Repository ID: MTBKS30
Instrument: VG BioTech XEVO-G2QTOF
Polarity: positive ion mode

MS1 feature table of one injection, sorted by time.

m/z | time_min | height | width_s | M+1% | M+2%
1054.525 | 5.92 | 5.2e2 | 1 | - | -
1055.478 | 5.92 | 5.6e2 | 1 | - | -
327.196 | 5.92 | 6.8e2 | 3 | 27 | -
485.249 | 5.93 | 5.2e2 | 1 | - | -
453.258 | 5.93 | 8.3e2 | 1 | - | -
1054.506 | 5.93 | 5.5e2 | 1 | - | -
733.380 | 5.93 | 5.0e2 | 1 | - | -
470.260 | 5.94 | 1.3e3 | 2 | - | -
1073.499 | 5.94 | 9.8e2 | 1 | - | -
279.231 | 5.94 | 6.3e2 | 3 | - | -
452.249 | 5.94 | 7.5e2 | 1 | - | -
301.218 | 5.95 | 5.9e2 | 2 | - | -
441.304 | 5.95 | 6.7e2 | 1 | - | -
415.225 | 5.95 | 6.3e2 | 1 | - | -
381.133 | 5.95 | 7.3e2 | 1 | - | -
602.265 | 5.95 | 5.5e2 | 1 | 36 | -
532.322 | 5.96 | 4.9e2 | 2 | - | -
301.215 | 5.96 | 6.0e2 | 2 | - | -
504.292 | 5.96 | 6.1e2 | 1 | - | -
574.283 | 5.96 | 5.4e2 | 1 | 33 | -
415.223 | 5.97 | 5.5e2 | 1 | - | -
449.226 | 5.97 | 5.1e2 | 1 | - | -
284.174 | 5.97 | 7.7e2 | 2 | - | -
574.292 | 5.97 | 4.9e2 | 1 | - | -
471.273 | 5.97 | 7.8e2 | 1 | - | -
601.300 | 5.97 | 5.2e2 | 3 | - | -
441.304 | 5.98 | 9.0e2 | 1 | 29 | -
530.312 | 5.98 | 1.0e3 | 3 | - | -
267.174 | 5.98 | 5.7e2 | 4 | - | -
201.162 | 5.98 | 6.3e2 | 2 | 22 | -
574.280 | 5.98 | 5.9e2 | 2 | - | -
532.331 | 5.98 | 5.3e2 | 1 | 37 | -
265.154 | 5.98 | 5.1e2 | 2 | - | -
568.232 | 5.98 | 1.8e3 | 1 | - | -
459.309 | 5.98 | 6.5e2 | 2 | - | -
502.279 | 5.99 | 1.2e3 | 2 | - | -
433.234 | 5.99 | 9.6e2 | 1 | - | -
502.271 | 5.99 | 7.5e2 | 1 | - | -
405.281 | 5.99 | 5.0e2 | 1 | - | -
265.164 | 5.99 | 6.2e2 | 2 | - | -
158.961 | 5.99 | 7.9e2 | 2 | - | -
423.289 | 6.00 | 8.0e2 | 2 | - | -
600.305 | 6.00 | 8.8e2 | 1 | - | -
293.210 | 6.00 | 5.4e2 | 1 | - | -
219.176 | 6.00 | 5.0e2 | 2 | - | -
989.512 | 6.00 | 4.9e2 | 1 | - | -
1088.504 | 6.02 | 6.7e2 | 2 | 47 | -
171.090 | 6.02 | 5.4e2 | 1 | - | -
522.239 | 6.02 | 6.0e2 | 1 | 83 | -
312.117 | 6.02 | 6.0e2 | 2 | - | -
549.324 | 6.02 | 1.1e3 | 1 | 26 | -
282.619 | 6.02 | 7.1e2 | 3 | - | -
542.224 | 6.02 | 5.7e2 | 1 | - | -
263.142 | 6.02 | 9.6e2 | 3 | - | -
217.122 | 6.02 | 6.3e2 | 2 | - | -
290.600 | 6.02 | 5.1e2 | 2 | - | -
521.294 | 6.02 | 8.3e2 | 2 | - | -
255.139 | 6.03 | 8.5e2 | 2 | - | -
546.308 | 6.03 | 7.8e2 | 3 | - | -
1045.474 | 6.03 | 6.5e2 | 2 | - | -
1087.493 | 6.03 | 1.2e3 | 2 | 58 | -
531.219 | 6.03 | 7.5e2 | 2 | - | -
970.516 | 6.03 | 1.0e3 | 1 | - | -
987.510 | 6.03 | 1.8e3 | 2 | 59 | 25
431.222 | 6.03 | 1.6e3 | 3 | - | -
469.257 | 6.03 | 7.3e2 | 1 | - | -
1050.575 | 6.03 | 6.2e2 | 2 | 51 | -
532.221 | 6.03 | 5.7e2 | 1 | - | -
782.354 | 6.04 | 9.8e2 | 3 | 93 | -
783.357 | 6.04 | 6.6e2 | 1 | - | -
549.328 | 6.04 | 1.4e3 | 2 | 24 | -
542.227 | 6.04 | 7.7e2 | 2 | - | -
989.512 | 6.04 | 5.7e2 | 1 | - | -
255.137 | 6.04 | 7.9e2 | 2 | - | -
291.606 | 6.04 | 1.3e3 | 2 | 23 | -
988.523 | 6.04 | 9.8e2 | 1 | - | -
781.360 | 6.04 | 5.9e2 | 1 | - | -
531.227 | 6.05 | 6.8e2 | 1 | 98 | -
1033.479 | 6.05 | 5.7e2 | 2 | 72 | -
107.086 | 6.05 | 5.3e2 | 2 | - | -
1050.593 | 6.05 | 5.2e2 | 2 | - | -
970.507 | 6.05 | 8.1e2 | 1 | - | -
1045.479 | 6.05 | 5.1e2 | 2 | - | -
155.069 | 6.05 | 6.7e2 | 4 | - | -
151.112 | 6.05 | 1.4e3 | 3 | - | -
1043.496 | 6.05 | 1.4e3 | 1 | - | -
1044.475 | 6.06 | 1.3e3 | 1 | - | -
263.146 | 6.06 | 5.9e2 | 2 | - | -
292.603 | 6.06 | 5.2e2 | 3 | - | -
133.101 | 6.06 | 1.1e3 | 3 | - | -
543.274 | 6.08 | 9.5e2 | 3 | 29 | 20
567.221 | 6.08 | 5.7e2 | 1 | - | -
451.241 | 6.08 | 7.7e2 | 1 | 26 | -
558.289 | 6.08 | 5.2e2 | 2 | - | -
158.961 | 6.09 | 8.2e2 | 7 | - | -
471.271 | 6.09 | 6.2e2 | 1 | - | -
546.304 | 6.09 | 5.6e2 | 1 | - | -
1005.534 | 6.09 | 1.3e3 | 1 | - | -
203.179 | 6.11 | 1.2e3 | 4 | 15 | -
467.235 | 6.11 | 1.3e3 | 1 | - | -
